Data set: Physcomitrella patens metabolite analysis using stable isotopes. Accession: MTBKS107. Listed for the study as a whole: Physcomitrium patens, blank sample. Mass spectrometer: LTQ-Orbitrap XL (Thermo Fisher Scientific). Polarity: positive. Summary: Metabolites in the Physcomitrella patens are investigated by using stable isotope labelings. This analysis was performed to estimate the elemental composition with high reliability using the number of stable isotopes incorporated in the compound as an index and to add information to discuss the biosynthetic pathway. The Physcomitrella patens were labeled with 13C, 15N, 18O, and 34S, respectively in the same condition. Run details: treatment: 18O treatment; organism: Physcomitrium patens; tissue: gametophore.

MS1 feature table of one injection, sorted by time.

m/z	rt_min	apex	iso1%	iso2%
436.178	6.59	8.5e4	-	-
197.063	6.59	8.4e4	-	-
467.612	6.59	8.2e4	-	-
429.076	6.59	7.2e4	-	-
299.127	6.59	7.1e4	-	-
370.083	6.59	6.6e4	-	-
918.253	6.59	5.2e4	-	-
255.101	6.59	4.5e4	-	-
560.162	6.59	4.4e4	-	-
638.669	6.59	4.3e4	-	-
269.153	6.59	4.2e4	-	-
400.175	6.59	3.8e4	-	-
211.552	6.59	2.8e4	-	-
294.041	6.59	2.6e4	-	-
605.204	6.59	2.6e4	-	-
1132.907	6.59	2.5e4	-	-
283.132	6.59	2.2e4	-	-
218.046	6.59	1.6e4	-	-
520.170	6.62	1.3e5	-	-
396.035	6.62	1.2e5	-	-
186.956	6.62	1.0e5	-	-
1221.429	6.62	9.5e4	-	-
591.092	6.62	7.2e4	-	-
296.553	6.62	6.8e4	-	-
176.084	6.62	5.2e4	-	-
562.138	6.62	5.0e4	-	-
263.087	6.62	4.9e4	-	-
196.068	6.62	4.9e4	-	-
166.522	6.62	4.1e4	-	-
733.262	6.62	3.6e4	-	-
196.079	6.62	3.1e4	-	-
825.273	6.62	2.8e4	-	-
342.133	6.62	2.5e4	-	-
222.079	6.62	2.2e4	-	-
1029.381	6.62	2.1e4	-	-
196.094	6.62	2.0e4	-	-
1059.376	6.66	1.3e5	41	-
219.538	6.66	9.6e4	16	-
367.082	6.66	4.4e4	-	-
351.160	6.66	4.1e4	-	-
703.194	6.66	1.6e4	-	-
205.118	6.69	1.5e5	-	-
1171.399	6.69	1.1e5	48	24
587.230	6.69	9.0e4	-	-
543.132	6.69	6.7e4	-	-
1024.339	6.69	4.7e4	41	-
451.109	6.69	4.6e4	-	-
558.088	6.69	4.5e4	-	-
1041.365	6.69	4.2e4	53	-
250.074	6.69	3.2e4	-	-
945.270	6.69	3.0e4	38	-
900.204	6.69	2.7e4	-	-
532.136	6.69	2.5e4	-	-
240.090	6.69	2.3e4	-	-
529.134	6.69	2.0e4	-	-
439.144	6.69	1.9e4	-	-
358.134	6.69	1.8e4	-	-
425.176	6.69	1.6e4	-	-
603.153	6.73	5.8e4	-	-
280.051	6.73	5.5e4	-	-
134.027	6.73	5.1e4	-	-
1350.479	6.73	4.2e4	48	26
1333.452	6.73	3.7e4	45	-
527.158	6.73	1.9e4	-	-
272.065	6.73	1.7e4	-	-
189.039	6.77	1.4e5	4	-
207.050	6.77	8.2e4	-	-
867.238	6.77	5.2e4	35	-
927.259	6.77	4.2e4	34	-
851.264	6.77	2.2e4	-	-
247.042	6.77	1.9e4	-	-
1017.367	6.77	1.8e4	75	-
270.118	6.82	1.5e5	7	-
442.104	6.82	1.1e5	27	-
158.003	6.82	7.9e4	-	-
263.016	6.82	7.1e4	-	-
225.060	6.82	6.6e4	-	-
462.220	6.82	5.4e4	-	-
141.959	6.82	5.2e4	-	-
361.078	6.82	4.8e4	-	-
882.194	6.82	4.1e4	46	-
434.118	6.82	4.1e4	-	-
705.185	6.82	3.9e4	28	-
289.139	6.82	3.6e4	-	-
130.602	6.82	3.4e4	-	-
765.206	6.82	3.0e4	-	-
853.240	6.82	2.4e4	-	-
837.795	6.82	2.1e4	57	-
571.235	6.82	2.1e4	-	-
426.129	6.82	1.9e4	-	-
829.243	6.82	1.8e4	-	-
691.187	6.82	1.7e4	-	-
689.211	6.82	1.6e4	-	-
374.166	6.86	1.1e5	-	-
232.980	6.86	1.0e5	-	-
296.134	6.86	7.3e4	-	-
372.545	6.86	6.2e4	-	-
182.985	6.86	5.7e4	-	-
744.083	6.86	4.1e4	-	-
222.097	6.86	4.0e4	-	-
